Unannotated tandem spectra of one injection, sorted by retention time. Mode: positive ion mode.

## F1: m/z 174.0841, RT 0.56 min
strong (>30%): 174.0811
medium (5-30%): 168.0687 150.0126 144.9589 142.9473 137.0921

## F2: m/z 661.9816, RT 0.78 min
strong (>30%): 659.9883
medium (5-30%): 661.9775 659.7957 622.0231 601.6757 403.7813 340.1169 292.2635 285.9504 166.9588
weak (<5%): 530.9827 528.9008

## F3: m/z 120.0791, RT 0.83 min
strong (>30%): 120.0798
medium (5-30%): 115.9702 103.0531 96.9950 95.0497 76.9990
weak (<5%): 93.0711

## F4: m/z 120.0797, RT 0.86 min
strong (>30%): 120.0790
medium (5-30%): 103.0539 102.0286 96.9926
weak (<5%): 95.0492

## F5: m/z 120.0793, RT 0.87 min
strong (>30%): 120.0803
medium (5-30%): 96.9902 78.9838

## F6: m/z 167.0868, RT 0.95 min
strong (>30%): 121.0819 120.0790
medium (5-30%): 149.0583 149.0116 142.9787 133.0159 131.0489 126.9721 125.9825 124.0871 116.9622 102.9673 89.0606 84.9576

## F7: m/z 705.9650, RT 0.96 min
strong (>30%): 644.0071
medium (5-30%): 685.0452 644.9999 602.0260 553.9513 484.2562 472.9576 453.9706 392.9088 382.0333 371.9640 345.0331 313.9422 236.9489

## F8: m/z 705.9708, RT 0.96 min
strong (>30%): 705.9716 645.0116 644.0157
medium (5-30%): 641.0043 602.0212 599.0674 582.9399 582.8372 540.0164 537.9911 477.9691 464.7065 279.9409 267.9413

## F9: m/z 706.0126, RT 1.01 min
strong (>30%): 645.0087 644.0123
medium (5-30%): 685.9653 660.0223 651.9064 644.9521 644.1535 622.0289 602.0201 573.7416 507.1683 489.9680 273.9128 201.9696

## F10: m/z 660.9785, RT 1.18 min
strong (>30%): 660.9806 622.0210 602.1222 594.7764 536.7870 512.7072 502.2503 454.7720 453.9563 453.3698 398.8894 360.1311 334.9543

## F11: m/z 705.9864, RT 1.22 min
strong (>30%): 705.9773 644.0099
medium (5-30%): 646.0130 645.0083 622.0470 603.0294 602.0225 582.0107 477.9779 371.9732 225.1110 80.9446
weak (<5%): 599.9638 430.8628

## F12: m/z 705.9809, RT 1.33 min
strong (>30%): 644.0103
medium (5-30%): 703.7050 645.0211 644.1657 602.0144 582.0192 549.9608 537.9962 504.8385 498.0547 497.9810 456.0091 335.9996 274.9300

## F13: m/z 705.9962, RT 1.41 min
strong (>30%): 644.0125
medium (5-30%): 703.9799 645.0196 643.9399 622.0239 602.0447 582.0290 479.9413 456.2302 455.9754 375.9501 349.9614 311.0053 288.9342

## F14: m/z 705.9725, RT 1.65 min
strong (>30%): 644.0094
medium (5-30%): 705.9786 685.9773 645.0123 602.0192 447.8758 386.8428 380.8685 375.9534 311.9385 306.9374 253.9146 235.0377 194.8519

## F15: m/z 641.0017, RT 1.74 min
strong (>30%): 641.0007 606.1449 602.0219 582.0160 470.9601 443.6570 439.9678 178.0511
medium (5-30%): 603.0453 550.8372 486.2085 479.2150 470.9059 226.0674

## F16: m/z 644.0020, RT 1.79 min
strong (>30%): 644.0079
medium (5-30%): 641.4976 641.0022 602.0270
weak (<5%): 601.9891 587.7469 577.0314 562.0075 528.9219 457.9043 375.9683 360.7746 256.9960 214.9968

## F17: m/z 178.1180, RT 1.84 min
strong (>30%): 178.1217 119.0470
medium (5-30%): 168.9637 155.9719 146.9621 125.0004 91.0536 84.9629

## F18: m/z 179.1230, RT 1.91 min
strong (>30%): 179.1249 119.0462
medium (5-30%): 171.8956 162.1255 161.0090 156.9744 135.0362 134.9721 131.0847 120.0474 102.9470

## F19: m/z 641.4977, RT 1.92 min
strong (>30%): 623.0129 602.0186 540.0284 507.9677 500.9646 476.9850 472.9371 391.9820 331.2182 294.9373 291.9150 288.9541 273.9566 136.0781

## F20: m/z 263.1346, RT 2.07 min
strong (>30%): 261.1273
medium (5-30%): 263.1340 154.9921
weak (<5%): 112.0739

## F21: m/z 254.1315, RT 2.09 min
strong (>30%): 239.1477 133.0845 103.0388 89.0579
medium (5-30%): 208.1240 207.1187 151.0931 131.0694
weak (<5%): 237.0320 235.1282 151.0023 121.0843

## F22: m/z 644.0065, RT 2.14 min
strong (>30%): 644.0093
medium (5-30%): 641.5211 640.9968 602.0185 582.0188 570.7825 552.9775 477.9697 469.2531 454.8733 337.9973 254.9185 204.9747 80.9534

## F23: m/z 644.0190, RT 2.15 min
strong (>30%): 640.9927 602.0237 582.0255 558.5035 550.2026 435.9810
medium (5-30%): 641.4893 638.9806 622.0450 254.8385 229.9161 194.9472 190.9781 82.9347

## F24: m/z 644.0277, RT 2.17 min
strong (>30%): 641.5111 641.0153 616.8583 606.9656 602.0194 583.0195 518.0171 498.0125 466.9420 427.9255 412.0144 289.9351 156.0799 132.9908

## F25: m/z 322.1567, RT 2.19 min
strong (>30%): 303.1420
medium (5-30%): 320.1332 304.1476 223.1364 159.1822
weak (<5%): 312.9246 212.9019

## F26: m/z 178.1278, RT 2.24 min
strong (>30%): 170.9677 155.0392 133.0243 91.0518

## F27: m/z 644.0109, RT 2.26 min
strong (>30%): 644.0157
medium (5-30%): 642.0399 641.0042 602.0164 565.9880 297.1418 271.9239
weak (<5%): 641.5085 622.0436 539.9953 457.1834 401.2206 397.8928 196.9425

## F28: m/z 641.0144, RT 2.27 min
strong (>30%): 618.9637 611.6264 603.0274 602.0061 577.8182 565.9455 517.9905 501.9883 477.9875 370.9955 361.8327 351.9576 316.9300 301.1149

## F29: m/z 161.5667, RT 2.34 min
strong (>30%): 139.0525 126.0424 119.0492 115.0555 98.9682 87.0426

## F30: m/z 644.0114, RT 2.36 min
strong (>30%): 644.0097
medium (5-30%): 641.0320 640.9907 602.0276 582.0139 542.0396 421.3881 319.0530
weak (<5%): 627.0435 562.0063 520.9677 511.0240 428.7898 331.9579

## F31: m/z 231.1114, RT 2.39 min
strong (>30%): 231.1143 214.0851 158.0938
medium (5-30%): 223.9437 215.0974 188.0686 168.0779 167.0728 159.0965 155.0756 154.0641 143.0667 141.0711 130.0636

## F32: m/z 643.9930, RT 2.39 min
strong (>30%): 641.0019 602.0241
medium (5-30%): 641.4946 641.2490 639.9836 622.0579 611.0136 562.0134 557.0090 491.9810 458.8109 403.2074 163.0565 126.0502

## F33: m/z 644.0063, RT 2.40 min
strong (>30%): 644.0071
medium (5-30%): 641.0065 602.0229
weak (<5%): 581.8310 559.0106 542.6592 458.9175 420.9081 382.1438 356.2219 309.9468 271.9403 216.1788 180.9660

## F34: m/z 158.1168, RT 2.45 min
strong (>30%): 158.1156
medium (5-30%): 153.9540 147.0426 134.9752 124.9989 106.9914 100.9414 97.0641
weak (<5%): 139.0478 128.9518 116.9687 115.9592 78.9994 77.0019

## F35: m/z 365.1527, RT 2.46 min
strong (>30%): 363.1594
medium (5-30%): 327.3003 287.0663
weak (<5%): 264.9789 99.9878

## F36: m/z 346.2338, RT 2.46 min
strong (>30%): 328.2042 327.2008 133.0859 89.0585
medium (5-30%): 344.2244 329.2045 239.1452 177.1105
weak (<5%): 221.1379

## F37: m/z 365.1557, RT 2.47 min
strong (>30%): 365.1548 363.1625
medium (5-30%): 305.1526

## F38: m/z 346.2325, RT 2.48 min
strong (>30%): 328.2029 327.2011 133.0847 89.0589
medium (5-30%): 344.2288 178.1156 177.1107
weak (<5%): 221.1393

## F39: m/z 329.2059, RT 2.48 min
strong (>30%): 327.2007 177.1097 133.0848 89.0589
medium (5-30%): 239.1487 221.1403 134.0880 90.0617
weak (<5%): 178.1149

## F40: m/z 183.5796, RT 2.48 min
strong (>30%): 161.0643 145.0018 141.9523 139.0518 131.9780 97.9667
medium (5-30%): 162.1146 160.9841 159.9670 148.9608 148.0537 119.0017 113.9597 102.9504

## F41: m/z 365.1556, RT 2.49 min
strong (>30%): 363.1616
medium (5-30%): 365.1560 305.1531

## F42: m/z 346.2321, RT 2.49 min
strong (>30%): 327.2007 133.0846 89.0587
medium (5-30%): 344.2264 329.2080 328.2027 177.1106
weak (<5%): 283.1741 134.0898

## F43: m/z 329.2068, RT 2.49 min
strong (>30%): 327.2012 177.1107 133.0844 89.0585
medium (5-30%): 283.1752 239.1456 178.1152 134.0880 90.0638
weak (<5%): 329.2025 221.1360

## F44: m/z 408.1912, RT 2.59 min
strong (>30%): 408.1940
medium (5-30%): 388.9540 363.1636 349.6985 307.9510 298.9399 296.9121 292.0034 269.1720 217.1015 210.9680

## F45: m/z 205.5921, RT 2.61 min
strong (>30%): 184.0698 183.0774 161.0638 145.0167
medium (5-30%): 189.0425 181.0380 175.0699 168.1730 163.0383 155.9695

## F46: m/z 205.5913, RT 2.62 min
strong (>30%): 183.0759 161.0666
medium (5-30%): 189.0402 168.9171 163.0585 163.0295 160.9832 159.8168 148.0576 126.0440 113.0321 109.0992

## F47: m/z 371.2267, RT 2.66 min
strong (>30%): 177.1095 133.0835 89.0589
medium (5-30%): 358.0098 345.0004 343.0793 288.9954 247.9239 239.1583 222.1440 221.1344 182.0785 107.0614 87.0452

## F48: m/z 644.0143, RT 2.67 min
strong (>30%): 644.0117
medium (5-30%): 641.5027 641.0084 628.3378 603.0067 541.0107 430.2092 401.1300 363.0190 352.8686 273.0294 271.0264 175.1063 117.0899

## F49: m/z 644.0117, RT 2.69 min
strong (>30%): 644.0064
medium (5-30%): 641.9840 641.4518 641.0198 602.0225 481.2571 459.7921 411.8586 376.8571 348.9485 292.9805 250.0056 229.0220 227.0961

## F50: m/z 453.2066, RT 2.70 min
strong (>30%): 453.2102 451.2159
weak (<5%): 451.1479 409.1317

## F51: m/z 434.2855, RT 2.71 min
strong (>30%): 432.2802 415.2536 133.0849 89.0587
medium (5-30%): 417.2611 416.2562 221.1373 177.1106
weak (<5%): 371.2288 134.0887

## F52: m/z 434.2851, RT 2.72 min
strong (>30%): 432.2794 415.2530 133.0850
medium (5-30%): 417.2584 416.2566 221.1381 177.1112 89.0588

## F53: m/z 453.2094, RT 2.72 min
strong (>30%): 453.2092 451.2143
weak (<5%): 451.1614

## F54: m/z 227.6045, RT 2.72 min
strong (>30%): 207.0540 205.0901 187.0320 183.0778 163.0306 161.0623 139.0501
medium (5-30%): 206.0859 189.0428 183.0029 161.9904 161.0123 145.0160 128.9188

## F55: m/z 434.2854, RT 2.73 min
strong (>30%): 432.2797 415.2529 133.0847
medium (5-30%): 417.2587 416.2555 221.1370 177.1116 89.0588

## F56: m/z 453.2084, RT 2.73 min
strong (>30%): 453.2096 451.2151
medium (5-30%): 393.2114
weak (<5%): 451.1324

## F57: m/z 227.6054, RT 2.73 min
strong (>30%): 205.0903 189.0406 183.0757
medium (5-30%): 225.0594 218.1007 207.0526 164.0787 163.0267 161.0627 154.9395 147.1217 145.0140 139.0520 112.1213

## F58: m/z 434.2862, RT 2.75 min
strong (>30%): 432.2789 415.2530 133.0848
medium (5-30%): 417.2588 416.2566 221.1379 177.1103 89.0590

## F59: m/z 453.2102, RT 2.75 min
strong (>30%): 451.2135
medium (5-30%): 453.2118 393.2068

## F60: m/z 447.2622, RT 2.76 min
strong (>30%): 429.2320 103.0375
medium (5-30%): 447.2604 430.2339 411.2230 393.2057 235.1155 221.1342 191.0914 177.1111 147.0642 133.0838 89.0583 87.0433

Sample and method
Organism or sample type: Homo sapiens
Mass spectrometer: maXis impact HD
Preparation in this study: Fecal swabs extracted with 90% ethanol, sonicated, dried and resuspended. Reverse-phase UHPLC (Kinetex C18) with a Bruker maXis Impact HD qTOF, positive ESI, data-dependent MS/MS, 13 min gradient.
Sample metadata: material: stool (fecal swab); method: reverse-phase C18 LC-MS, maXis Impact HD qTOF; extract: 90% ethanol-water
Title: American Gut Phase 1 - Metabolomics
